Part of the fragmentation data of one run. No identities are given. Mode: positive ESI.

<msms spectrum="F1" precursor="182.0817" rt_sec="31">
<mz>136.0765 165.0557 182.0825 123.0444 119.0481 159.9682 147.0441 113.9638 141.9597 137.0784 119.0715 91.0550</mz>
<height>1000 614 580 375 161 134 119 105 104 64 63 50</height>
</msms>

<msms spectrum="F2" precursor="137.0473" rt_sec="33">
<mz>137.0451 121.0646 118.9423 102.9533 122.0802 109.0248 91.0556 97.9932</mz>
<height>1000 144 121 97 80 74 53 35</height>
</msms>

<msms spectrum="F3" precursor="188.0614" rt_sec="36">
<mz>86.0952 188.0629 129.9776 142.0863 136.9536 143.0943 146.9669 84.0798 141.0748 153.9534 145.9312 118.9419 107.0853 141.0523 145.9561 126.1306</mz>
<height>1000 784 473 460 405 392 392 378 378 378 338 324 297 284 270 257</height>
</msms>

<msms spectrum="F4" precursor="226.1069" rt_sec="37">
<mz>226.1099 126.0553 108.0480 208.0939 191.0818 111.1154 207.0264 221.1452 203.8754 101.0611 167.8623 197.0923 210.0892 135.9641 208.0650 142.9674 204.9617 152.9295</mz>
<height>1000 265 126 126 108 90 80 80 75 67 67 64 62 59 57 54 49 41</height>
</msms>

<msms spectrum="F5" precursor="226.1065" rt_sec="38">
<mz>226.1091 126.0558 108.0462 101.0595 91.9557 121.0583 162.1013 165.0526 167.0821 113.9615 208.0920 209.0840 148.0405 181.0443 189.9516 202.0862 137.0742 119.0521 126.1244 182.1101 207.0784 143.9587 180.1061 109.1003</mz>
<height>1000 160 152 131 41 41 38 38 37 35 35 35 34 32 32 32 30 28 28 28 28 22 22 21</height>
</msms>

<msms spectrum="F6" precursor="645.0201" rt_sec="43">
<mz>645.0121 220.0755 421.3804 306.0959 334.1230 641.4972 247.9315 461.8729 148.0248 323.0291 336.0154 174.0438 583.0787 295.1108 282.0279 309.1041 469.9419 262.9857 302.1303 306.8532 411.0026 378.9644 152.0705 385.1394 454.7202 232.0611 508.0393 515.0540</mz>
<height>1000 539 513 447 421 408 395 395 368 355 355 342 342 316 302 302 302 289 289 289 276 263 250 250 250 237 224 224</height>
</msms>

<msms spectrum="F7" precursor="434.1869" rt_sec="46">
<mz>434.1856 151.0496 151.0878 290.1091 132.9994 262.1335 301.1523 153.1020 180.1319 130.0825 323.1583 121.0789 239.1658 349.0938 398.1230 170.0959 183.1029 366.0074 167.0636 167.9151 392.1772 275.0770 284.0854 289.0278 431.1454 374.1707 383.1782 172.0955</mz>
<height>1000 133 110 107 101 94 94 91 91 84 84 81 81 81 81 78 78 78 75 75 75 71 71 71 71 68 68 65</height>
</msms>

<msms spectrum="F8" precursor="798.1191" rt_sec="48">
<mz>160.0760 177.1024 622.0325 161.0819 178.1067 621.9828 540.7476 489.0757 333.9536 623.0495 176.0313 438.9605 271.0726 636.0740 661.0790 362.0647 481.1832 705.9694 477.9790 159.0788 456.9998 761.8139 251.0982 329.0357 555.0486 582.0093 723.1064 215.0871</mz>
<height>1000 680 426 130 116 111 103 94 91 89 84 84 79 69 69 64 64 64 62 59 59 59 57 57 57 57 54 52</height>
</msms>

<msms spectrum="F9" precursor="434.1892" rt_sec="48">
<mz>434.1917 169.0924 208.0996 416.1730 239.1416 341.0923 375.1608 201.0739 258.0587 347.0118 158.0084 241.1671 432.2319 324.1577 210.0509 304.8896 307.0246 392.1808 195.8714 235.0548 266.1015 346.1687 371.0914 146.0242 389.1635 191.0363 90.9777 272.1405</mz>
<height>1000 149 121 118 115 112 112 106 103 101 92 80 78 75 72 72 66 66 63 63 60 57 57 55 55 52 46 46</height>
</msms>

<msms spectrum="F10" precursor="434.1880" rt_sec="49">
<mz>434.1914 264.7747 416.1670 120.0820 189.0551 184.1446 183.0624 336.1086 350.2089 297.2127 405.1598 408.1854 127.0860 144.0777 202.0696 319.0053 363.9745 417.3409 223.1691 284.9058 422.0163 411.7996 169.0957 225.1452 236.1067 240.1786 198.9969 221.1061</mz>
<height>1000 241 141 127 100 88 78 78 73 71 71 71 68 68 68 68 66 66 63 63 63 61 59 59 59 59 56 56</height>
</msms>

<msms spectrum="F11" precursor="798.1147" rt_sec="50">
<mz>160.0757 177.1028 622.0271 731.9283 161.0820 456.0267 188.0687 457.9882 351.9637 671.9005 219.0894 744.6393 206.9763 333.9459 506.7681 304.1315 496.9010 138.0544 467.0828 555.0645 626.9607 467.2643 558.0059 684.7231 243.0353 686.3254 178.1134 256.9568</mz>
<height>1000 977 350 98 93 93 88 88 83 83 80 78 75 75 73 70 70 65 65 65 65 62 62 62 60 60 57 57</height>
</msms>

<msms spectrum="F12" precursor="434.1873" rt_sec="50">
<mz>434.1932 201.0691 289.1682 315.2101 159.0610 414.1562 257.1967 392.1740 417.1717 202.0745 347.8571 200.1314 145.1599 169.1026 161.1287 212.0955 323.1777 133.0340 307.1166 394.1518 412.0257 123.0436 311.0298 329.1839 374.1844 236.2493 285.9269 306.9445</mz>
<height>1000 114 114 112 105 96 94 94 94 92 88 81 72 68 66 66 63 61 61 59 59 57 57 57 57 53 53 53</height>
</msms>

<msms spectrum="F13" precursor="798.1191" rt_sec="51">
<mz>160.0761 177.1054 249.0962 456.1741 177.0215 473.1900 618.0164 161.0801 428.8868 367.9832 622.0395 425.0558 789.9330 178.0872 178.1069 548.9965 578.9946 412.9693 525.5547 582.0054 604.8231 306.1002 540.0121 623.0359 752.8550 332.3674 404.7663 579.1243</mz>
<height>1000 574 111 93 91 86 79 73 73 70 68 66 66 59 59 59 57 54 54 54 52 50 50 50 50 48 48 48</height>
</msms>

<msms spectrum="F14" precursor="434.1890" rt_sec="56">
<mz>434.1888 201.0699 323.1598 169.0990 235.0555 140.0691 203.0848 392.1845 159.0587 253.0176 416.1507 240.1785 428.2732 294.8770 416.1840 85.0859 249.0735 223.9534 312.0353 271.0729 272.1646 347.9257 166.1020 214.1506 232.1226 301.0779 388.1287 204.0845</mz>
<height>1000 75 69 65 63 47 46 42 35 31 31 28 28 28 28 27 27 26 26 24 23 23 22 21 21 21 21 20</height>
</msms>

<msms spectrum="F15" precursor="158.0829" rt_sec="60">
<mz>158.0802 106.9936 125.0000 128.9539 112.0752 80.0609 83.0615 144.0327 141.9600 84.0453 107.9555 130.0853 114.9718 145.0275 146.9585</mz>
<height>1000 414 256 195 175 121 101 101 94 74 71 64 61 61 54</height>
</msms>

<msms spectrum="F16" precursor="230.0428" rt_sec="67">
<mz>230.0392 163.0766 141.1111 207.0140 185.0302 129.1058 168.1048 211.1210</mz>
<height>1000 333 313 273 222 212 212 212</height>
</msms>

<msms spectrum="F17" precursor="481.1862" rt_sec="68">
<mz>481.1876 429.0427 124.0794 421.0775 246.0101 261.0965 373.9310 320.9476 291.1194 295.2543 476.7975 138.0598 292.0753 434.2304 372.9294 414.2857 336.0148 463.1694 365.8352 320.1335 370.8982 381.0703</mz>
<height>1000 86 83 75 72 70 70 67 64 64 64 59 59 56 51 51 48 48 46 43 43 43</height>
</msms>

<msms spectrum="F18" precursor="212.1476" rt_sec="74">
<mz>195.1247 89.0600 140.0747 163.1025 140.0492 192.9883 124.0721 166.9216 131.9329 177.1161 195.0730 202.0227 170.0821 159.0977 196.1239 195.0336 144.0004</mz>
<height>1000 197 124 121 106 94 88 85 82 79 79 79 70 67 67 61 58</height>
</msms>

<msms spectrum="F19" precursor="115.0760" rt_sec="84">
<mz>115.0767 97.0651 90.9470</mz>
<height>1000 417 73</height>
</msms>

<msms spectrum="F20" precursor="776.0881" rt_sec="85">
<mz>644.0126 157.0862 213.1337 155.0725 612.4827 643.0546 382.4403 425.0775 157.0581 345.0801 408.0094 620.0242 413.7690 351.0920 408.0422 686.0585 233.0823 727.0744 202.9286 213.0679 289.0382 504.0883 645.0096 547.8556 555.4922 644.0956 551.2084 588.0317</mz>
<height>1000 133 109 103 97 94 79 79 76 76 76 76 73 70 70 70 67 67 64 64 64 61 61 58 55 55 52 52</height>
</msms>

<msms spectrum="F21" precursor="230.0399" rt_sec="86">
<mz>84.0813 160.0909 139.0060 182.9559 110.0705 186.9985 147.1096 178.9577 221.9337 141.9613</mz>
<height>1000 655 569 535 448 397 345 328 293 276</height>
</msms>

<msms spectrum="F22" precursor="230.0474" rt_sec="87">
<mz>147.1145 221.0407 205.9623 211.1307 188.0002 212.9612 156.0686 187.0478 206.9412 87.0440 224.0432 90.9501</mz>
<height>1000 809 766 659 638 596 575 575 575 553 511 404</height>
</msms>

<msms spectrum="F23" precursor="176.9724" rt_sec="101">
<mz>138.9787 139.0265 84.0803 176.9735 116.9481 119.0508 125.0047 91.0543 114.9683 135.9719</mz>
<height>1000 673 596 596 558 539 481 461 385 327</height>
</msms>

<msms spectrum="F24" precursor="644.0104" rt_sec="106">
<mz>644.0132 641.0060 641.5024 602.0215 188.9781 483.1894 641.8597 444.7281 582.0164 642.0065 201.0083 279.0812 377.0883 407.8972 190.0538 312.9068 433.0777 502.0114 303.6736 514.9264 615.9568 458.4288 468.2210 363.1266 641.2295 554.1787 184.9530 576.9235</mz>
<height>1000 103 78 62 43 38 38 37 37 35 33 30 30 30 29 29 27 27 26 26 26 25 25 23 23 21 19 19</height>
</msms>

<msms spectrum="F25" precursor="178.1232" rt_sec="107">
<mz>178.1249 119.0492 130.9435 172.9574 128.9515</mz>
<height>1000 314 102 70 67</height>
</msms>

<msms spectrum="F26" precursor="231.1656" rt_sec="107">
<mz>86.0977 231.1693 215.1106 214.9751 227.0037 147.1134 221.9597 210.0994 118.0896 226.9629 187.1433 216.0874 219.1944 146.0933</mz>
<height>1000 313 103 101 92 89 78 75 73 70 64 61 56 50</height>
</msms>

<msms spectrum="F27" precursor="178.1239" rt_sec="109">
<mz>178.1228 119.0510 116.0767 146.1226 150.0118 91.0544 136.9302</mz>
<height>1000 119 105 98 49 47 47</height>
</msms>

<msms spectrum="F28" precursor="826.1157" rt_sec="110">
<mz>622.0302 188.0689 623.0363 205.0923 540.0154 572.9725 265.9412 621.8267 280.9605 465.1193 733.0607 247.9401 615.5574 189.0708 206.0975</mz>
<height>1000 177 135 96 69 52 50 50 47 46 46 45 42 40 40</height>
</msms>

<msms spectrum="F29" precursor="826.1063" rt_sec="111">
<mz>622.0277 205.0998 188.0721 206.1048 621.8617 146.0591 132.0835 351.9702 416.9417 802.9750 402.9756 319.0695 637.9037 227.9302 81.0322 287.9489 367.0462 623.0120 229.9531 293.0005 353.9044 393.9692 642.6404 430.8921 646.2343 212.9120 644.0757 779.9533</mz>
<height>1000 353 330 157 114 109 91 80 80 77 71 68 68 66 64 59 59 59 57 57 57 55 55 52 52 50 50 50</height>
</msms>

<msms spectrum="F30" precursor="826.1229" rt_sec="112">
<mz>622.0308 188.0756 623.0410 183.0854 205.0955 621.9528 210.0835 477.9874 483.9148 207.1022 477.0238 601.1133 147.0189 311.9518 397.0123 226.9141 304.8633 452.6915 411.9746 207.0193 329.0095</mz>
<height>1000 189 129 120 102 102 84 73 59 58 56 53 51 49 49 46 46 44 43 41 41</height>
</msms>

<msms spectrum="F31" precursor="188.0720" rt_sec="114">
<mz>188.0727 146.0590 144.0847 118.0698 145.9296 100.9348 169.0936 163.9439 144.0491 148.0672 115.0520 85.0984 164.9967 117.9357 123.9485 118.9435 141.9527 143.0628 168.1823</mz>
<height>1000 590 292 224 197 142 115 112 108 108 102 85 85 81 81 78 68 58 54</height>
</msms>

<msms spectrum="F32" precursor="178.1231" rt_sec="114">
<mz>178.1241 119.0514 126.0798 154.0374 100.0771 75.0937 119.0331 89.0574 134.1024 132.0057</mz>
<height>1000 154 106 89 82 79 77 72 62 55</height>
</msms>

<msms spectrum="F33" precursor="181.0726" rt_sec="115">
<mz>181.0738 141.9597 159.9723 129.1004 113.0625 172.1170 124.0535 113.0820</mz>
<height>1000 321 135 108 101 101 95 88</height>
</msms>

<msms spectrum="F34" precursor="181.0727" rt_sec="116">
<mz>181.0750 124.0546 95.9750 121.1039 84.0816 122.0819 87.9535 140.9686 159.9755 157.0032 162.1250 152.9555</mz>
<height>1000 226 163 83 80 75 69 60 60 57 57 49</height>
</msms>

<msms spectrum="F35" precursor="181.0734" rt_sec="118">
<mz>181.0722 124.0505 80.0510 163.0851 142.0666 84.9616 137.1099 165.1070 113.9631 159.0997 121.0657 96.9747 159.9368</mz>
<height>1000 349 78 70 61 51 50 46 44 44 38 34 32</height>
</msms>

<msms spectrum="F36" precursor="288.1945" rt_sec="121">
<mz>139.0027 262.0262 222.9003 147.1175 179.9963 143.1159 231.0780 259.0452 84.0825 235.1362 159.0240 222.1123 159.0031 184.0972 227.1979 265.1023 144.0981 173.0831 182.1140 208.0585 196.1072 123.0442 171.1179 234.1429 260.1744 245.0771 140.0837 218.0134</mz>
<height>1000 820 760 740 720 700 640 600 580 580 560 560 540 540 540 540 520 520 520 520 480 460 440 440 440 420 400 400</height>
</msms>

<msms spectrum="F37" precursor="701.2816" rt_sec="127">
<mz>701.2795 261.0972 319.1370 408.1436 176.0275 143.0706 505.1739 509.0615 306.9911 466.2373 245.0205 513.0075 607.2443 425.8584 602.0342 185.0834 383.2855 343.1039 419.1257 492.7728 522.2171 532.0690 307.0621 540.0656 583.6747 597.1853 170.0148 235.0992</mz>
<height>1000 120 111 107 88 79 79 79 76 74 72 72 67 62 60 58 58 56 56 56 56 56 53 53 53 53 51 51</height>
</msms>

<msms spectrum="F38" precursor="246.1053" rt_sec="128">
<mz>246.1018 230.0837 156.0788 187.1494 141.0549 166.0990 191.0810 85.0285 144.0832 120.0723 130.0635 83.0867 229.1056 241.9847 174.0922 124.0823 129.0671 204.0059</mz>
<height>1000 649 553 404 362 351 340 309 309 298 287 277 277 277 255 223 223 202</height>
</msms>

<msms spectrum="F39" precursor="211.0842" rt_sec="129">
<mz>211.0833 193.0963 155.0684 139.0398 195.1315 154.0643 171.0639 196.0601 160.0893 152.0328 166.1082 184.1220 119.9928 126.0665 167.1214 96.0476 192.1069 169.0198 186.9672 86.9468 147.0875 193.0659 194.0827 206.9348 140.9991 155.9766 184.9627</mz>
<height>1000 111 103 98 77 75 62 60 58 57 55 55 53 51 51 50 46 45 45 43 43 41 39 38 36 36 31</height>
</msms>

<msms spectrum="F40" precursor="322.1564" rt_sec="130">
<mz>303.1424 322.1541 304.1463 159.0792</mz>
<height>1000 300 81 58</height>
</msms>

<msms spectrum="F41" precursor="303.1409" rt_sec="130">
<mz>303.1407 158.1219 301.1779 285.1330 202.0862 198.0730 127.0382 225.0696 218.9983 160.0629 285.1868 136.0621 251.1196 228.1432 224.0831 109.0271 240.8711 241.9377 283.1103 198.1050 285.0679 245.1534 287.1739 267.0947 282.9074 84.0772 209.0773 283.0710</mz>
<height>1000 168 143 137 132 126 118 118 110 99 93 91 91 88 82 80 80 77 77 74 66 63 63 60 60 58 58 58</height>
</msms>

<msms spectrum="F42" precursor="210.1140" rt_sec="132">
<mz>210.1146 147.0926 87.0572 93.0574 129.1019 98.0685 187.1279 96.0446 120.0793 165.1030 176.9497 193.0954 149.1088 183.0871 134.0821 136.0732 196.0571</mz>
<height>1000 235 202 187 159 139 139 135 125 120 120 120 106 96 91 82 77</height>
</msms>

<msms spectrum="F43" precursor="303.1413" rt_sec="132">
<mz>303.1411 157.1048 272.6985 140.1031 267.1093 123.0810 285.1786 173.1003 243.1136 157.1336 161.0601 276.0197 301.1624 255.1668 159.1183 212.0637 235.9704 236.0191 296.9121 211.1401 239.0136 128.0727 299.9140 139.0748 209.0548 284.0678 301.0243 147.1386</mz>
<height>1000 147 120 103 103 88 88 82 82 79 79 79 79 76 73 73 73 73 73 70 70 67 62 59 59 59 59 56</height>
</msms>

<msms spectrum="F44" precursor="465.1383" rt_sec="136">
<mz>465.1396 390.2350 429.2061 334.0340 290.0872 170.0583 195.0620 178.9944 463.1095 385.1395 254.1146 403.2040 119.0497 351.1378 430.1442 183.0884 200.1064 331.1600 331.2546 391.0592 191.1025 193.0442 262.0737 283.1505 462.2054 463.2059 259.0779 372.1723</mz>
<height>1000 86 84 72 68 66 66 64 64 62 60 60 58 58 58 56 56 54 54 54 52 52 52 52 52 52 50 50</height>
</msms>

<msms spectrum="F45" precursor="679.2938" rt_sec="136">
<mz>143.0724 279.1401 221.1024 185.0777 111.0454 301.1654 167.0698 113.0621 261.1247 280.9805 380.1201 479.1091 177.1123 289.1215 390.0476 171.9804 183.0848 179.0892 205.1012 243.0988 297.0746 383.1457 384.1542 281.1518 120.0801 133.0993 204.0958 196.1367</mz>
<height>1000 392 290 154 150 138 121 90 88 83 83 83 69 69 69 64 64 62 62 62 62 62 62 57 55 55 55 52</height>
</msms>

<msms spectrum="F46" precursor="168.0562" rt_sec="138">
<mz>168.0549 139.0520 148.0561 89.0622 126.0478 103.9496 84.9604 102.9715 155.0458 119.0018 124.9922 147.0376 124.0246 151.0988 123.0425 87.9697 124.0102 133.0168 144.9609</mz>
<height>1000 234 123 113 113 103 98 88 83 81 81 78 71 65 53 50 50 50 45</height>
</msms>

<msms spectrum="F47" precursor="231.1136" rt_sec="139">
<mz>158.0976 231.1151 214.0880 188.0729 168.0818 144.0809 130.0639 159.1008 154.0660 143.0726 215.0917 146.0588 157.0898 189.0724 172.0729 184.0627 187.1291</mz>
<height>1000 775 369 203 144 133 120 90 72 61 59 58 54 53 47 40 40</height>
</msms>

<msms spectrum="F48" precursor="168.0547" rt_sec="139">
<mz>168.0549 139.0510 155.0479 126.0431 142.0293 148.0562 125.0264 151.1034 109.9718 84.9590 135.0492 163.0265 133.0879 144.9653 155.0276 164.0022 123.0892 114.9537 131.0869 114.9727 138.0346 115.8875</mz>
<height>1000 112 109 81 64 64 56 49 48 47 44 44 36 36 36 36 34 33 33 30 29 22</height>
</msms>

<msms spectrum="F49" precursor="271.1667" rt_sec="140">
<mz>271.1651 144.1006 139.1001 162.0670 136.0769 235.0994 86.0981 97.0636 238.1159 207.2122 116.0698 226.1045 197.0976 253.1516 176.0888 237.8898 186.0898 226.0502 239.1373 252.0911 154.0899 172.0720 192.0688 129.0578</mz>
<height>1000 56 46 45 39 39 36 34 34 32 30 30 28 28 26 26 25 25 25 25 23 23 23 22</height>
</msms>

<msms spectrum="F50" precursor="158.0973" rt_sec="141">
<mz>158.0977 143.0752 125.0036 106.9894 117.0572 156.0851 125.9640 132.0813 123.1190 142.0780 146.9565 131.0835</mz>
<height>1000 440 234 141 96 81 60 56 51 47 43 41</height>
</msms>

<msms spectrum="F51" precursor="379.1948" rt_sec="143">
<mz>379.1978 361.1407 123.0419 263.1513 350.1740 377.1389 193.0988 219.1247 278.1312 288.1766 360.1312 87.0490 163.0912 170.0600 274.1206 330.9706 227.1971 257.1020 88.0729 116.0716 251.1228 266.1468 85.0626 222.1608 236.0888 134.0623 139.0735 229.1194</mz>
<height>1000 274 182 131 124 124 121 121 121 121 111 105 105 105 105 99 92 92 89 89 89 89 86 86 86 83 80 80</height>
</msms>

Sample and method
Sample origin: Homo sapiens
Instrument: maXis impact HD
Method: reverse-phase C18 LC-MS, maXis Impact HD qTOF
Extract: 90% ethanol-water
Material: stool (fecal swab)
Data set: American Gut Phase 1 - Metabolomics
MassIVE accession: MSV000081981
